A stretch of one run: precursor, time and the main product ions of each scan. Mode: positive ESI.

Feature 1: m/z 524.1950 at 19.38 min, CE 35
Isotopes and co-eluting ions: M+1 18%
**high (over 25%)** 182.048
**mid (5 to 25%)** 164.905 / 183.121 / 183.894 / 243.758 / 314.861 / 349.070 / 351.980 / 361.246 / 394.230 / 396.981 / 428.143 / 495.942 / 508.087

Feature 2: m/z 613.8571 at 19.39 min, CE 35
**high (over 25%)** 389.047 / 431.899 / 438.104 / 484.242 / 553.340 / 596.201

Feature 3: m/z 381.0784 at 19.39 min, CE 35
**high (over 25%)** 201.024 / 218.996 / 291.051 / 318.988 / 362.990
**mid (5 to 25%)** 130.009 / 233.134 / 234.127 / 251.016 / 252.126 / 305.226 / 335.338 / 345.020 / 351.072

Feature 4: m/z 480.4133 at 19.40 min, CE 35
**high (over 25%)** 182.096
**mid (5 to 25%)** 165.038
**low (up to 5%)** 136.037 / 146.987

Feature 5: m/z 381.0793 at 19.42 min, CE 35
**high (over 25%)** 200.998 / 219.058 / 319.002 / 321.095 / 363.191
**mid (5 to 25%)** 130.136 / 234.287 / 251.098 / 275.069 / 290.927 / 339.384 / 345.104 / 364.050 / 366.415

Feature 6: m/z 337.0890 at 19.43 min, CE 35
**high (over 25%)** 291.137 / 301.151 / 318.259 / 319.078
**mid (5 to 25%)** 130.089 / 172.801 / 208.208 / 225.185 / 271.338 / 272.895 / 275.250 / 277.255 / 288.881 / 309.155

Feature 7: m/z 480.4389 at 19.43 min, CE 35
**high (over 25%)** 181.998
**mid (5 to 25%)** 164.992
**low (up to 5%)** 136.063 / 146.938

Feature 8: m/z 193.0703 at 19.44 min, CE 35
**high (over 25%)** 146.839 / 156.911
**mid (5 to 25%)** 128.969 / 165.024 / 174.909
**low (up to 5%)** 138.975 / 163.105

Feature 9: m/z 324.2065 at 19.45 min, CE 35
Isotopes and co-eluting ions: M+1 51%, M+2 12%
**high (over 25%)** 268.146
**low (up to 5%)** 212.143

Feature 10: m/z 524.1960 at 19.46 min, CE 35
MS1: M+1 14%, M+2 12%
**high (over 25%)** 182.049 / 183.010
**mid (5 to 25%)** 165.018 / 167.215 / 184.027 / 333.936 / 336.870 / 349.938 / 351.997 / 364.134 / 396.896 / 429.917 / 446.054 / 508.276

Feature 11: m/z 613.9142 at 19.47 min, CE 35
**high (over 25%)** 203.983 / 353.225 / 548.819

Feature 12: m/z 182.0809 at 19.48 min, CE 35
**high (over 25%)** 164.969
**mid (5 to 25%)** 135.983

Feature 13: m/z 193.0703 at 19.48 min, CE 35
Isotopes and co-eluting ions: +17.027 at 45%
**high (over 25%)** 156.871 / 175.041
**mid (5 to 25%)** 128.938 / 138.909 / 162.932 / 165.006 / 176.035
**low (up to 5%)** 94.920 / 119.034 / 136.877 / 148.031 / 151.018 / 152.052

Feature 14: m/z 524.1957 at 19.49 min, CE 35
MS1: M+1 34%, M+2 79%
**high (over 25%)** 165.074 / 182.012 / 183.124 / 396.727
**mid (5 to 25%)** 184.202 / 350.242 / 352.055 / 364.039 / 380.201 / 391.101 / 429.378 / 477.978 / 496.896 / 506.307

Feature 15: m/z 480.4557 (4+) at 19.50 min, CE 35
**high (over 25%)** 182.103
**mid (5 to 25%)** 165.016
**low (up to 5%)** 146.959 / 351.049

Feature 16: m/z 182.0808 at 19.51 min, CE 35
**high (over 25%)** 164.962
**mid (5 to 25%)** 136.000

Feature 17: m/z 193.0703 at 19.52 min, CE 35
**high (over 25%)** 146.887 / 156.987
**mid (5 to 25%)** 128.914 / 164.949 / 174.919
**low (up to 5%)** 139.012 / 148.043 / 162.959 / 176.035

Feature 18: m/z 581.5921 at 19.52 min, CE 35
**high (over 25%)** 299.212 / 439.919 / 452.312 / 482.992 / 537.173
**mid (5 to 25%)** 267.118 / 342.799 / 401.175 / 408.107 / 435.130 / 436.119 / 480.216 / 514.524 / 565.271

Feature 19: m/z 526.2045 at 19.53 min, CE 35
**high (over 25%)** 165.027 / 181.993 / 182.944
**mid (5 to 25%)** 183.980 / 276.229 / 334.106 / 337.234 / 344.908 / 349.157 / 364.146 / 365.372 / 392.157 / 396.937 / 427.826

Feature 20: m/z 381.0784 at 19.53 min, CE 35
**high (over 25%)** 200.984 / 218.997 / 319.074 / 362.860
**mid (5 to 25%)** 129.959 / 234.032 / 250.899 / 290.921 / 306.091 / 320.904 / 344.872 / 351.069 / 361.156 / 365.211

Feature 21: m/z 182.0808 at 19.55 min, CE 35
**high (over 25%)** 136.082 / 164.941

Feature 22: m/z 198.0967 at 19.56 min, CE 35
**high (over 25%)** 68.983 / 80.990 / 82.917 / 92.989 / 94.973 / 97.086 / 99.930 / 106.980 / 110.995 / 121.020 / 179.996
**mid (5 to 25%)** 79.022 / 114.060 / 162.975

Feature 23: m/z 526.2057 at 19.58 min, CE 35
**high (over 25%)** 182.041
**mid (5 to 25%)** 165.106 / 182.972 / 184.110 / 321.095 / 337.208 / 347.127 / 364.109 / 368.316 / 396.821 / 428.333 / 508.213
**low (up to 5%)** 352.203 / 390.180

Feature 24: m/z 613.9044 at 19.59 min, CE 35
**high (over 25%)** 355.178 / 484.495 / 485.189 / 595.705 / 597.141
**mid (5 to 25%)** 467.267 / 479.939 / 543.024 / 552.366

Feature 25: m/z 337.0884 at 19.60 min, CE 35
**high (over 25%)** 290.876 / 301.023 / 301.968 / 309.151 / 318.967
**mid (5 to 25%)** 174.067 / 175.033 / 208.220 / 224.976 / 248.987 / 263.200 / 272.022 / 276.923 / 284.140

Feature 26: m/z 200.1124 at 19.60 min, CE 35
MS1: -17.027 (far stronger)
**high (over 25%)** 182.057 / 183.073
**mid (5 to 25%)** 83.003 / 109.930 / 122.033 / 127.854 / 136.059 / 139.928 / 152.048 / 154.032 / 156.146 / 164.071 / 170.071 / 172.037

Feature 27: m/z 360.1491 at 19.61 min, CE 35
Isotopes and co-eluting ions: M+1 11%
**high (over 25%)** 324.814 / 342.859
**mid (5 to 25%)** 180.167 / 197.971 / 258.745 / 288.741 / 306.907 / 311.988 / 323.888 / 342.122
**low (up to 5%)** 181.967 / 299.967 / 301.079 / 316.349

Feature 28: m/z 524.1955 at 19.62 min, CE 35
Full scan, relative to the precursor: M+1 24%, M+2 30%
**high (over 25%)** 182.090
**mid (5 to 25%)** 164.948
**low (up to 5%)** 344.082 / 361.680

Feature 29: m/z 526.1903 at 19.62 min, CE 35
**high (over 25%)** 182.114
**mid (5 to 25%)** 165.041 / 183.091 / 184.074 / 337.318 / 345.335 / 364.230 / 397.140 / 508.315
**low (up to 5%)** 365.041 / 378.917 / 428.160 / 436.095 / 482.243

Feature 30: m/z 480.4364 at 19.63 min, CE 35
**high (over 25%)** 181.968
**mid (5 to 25%)** 164.951
**low (up to 5%)** 135.902 / 146.996

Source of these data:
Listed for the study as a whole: Petroselinum crispum, blank sample
Mass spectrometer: LTQ-FT (Thermo Fisher Scientific)
Sample: cultivar: Paramount; treatment: greenhouse grown; organism: Petroselinum crispum; tissue: shoot
Dataset: LC-MS analysis of parsley
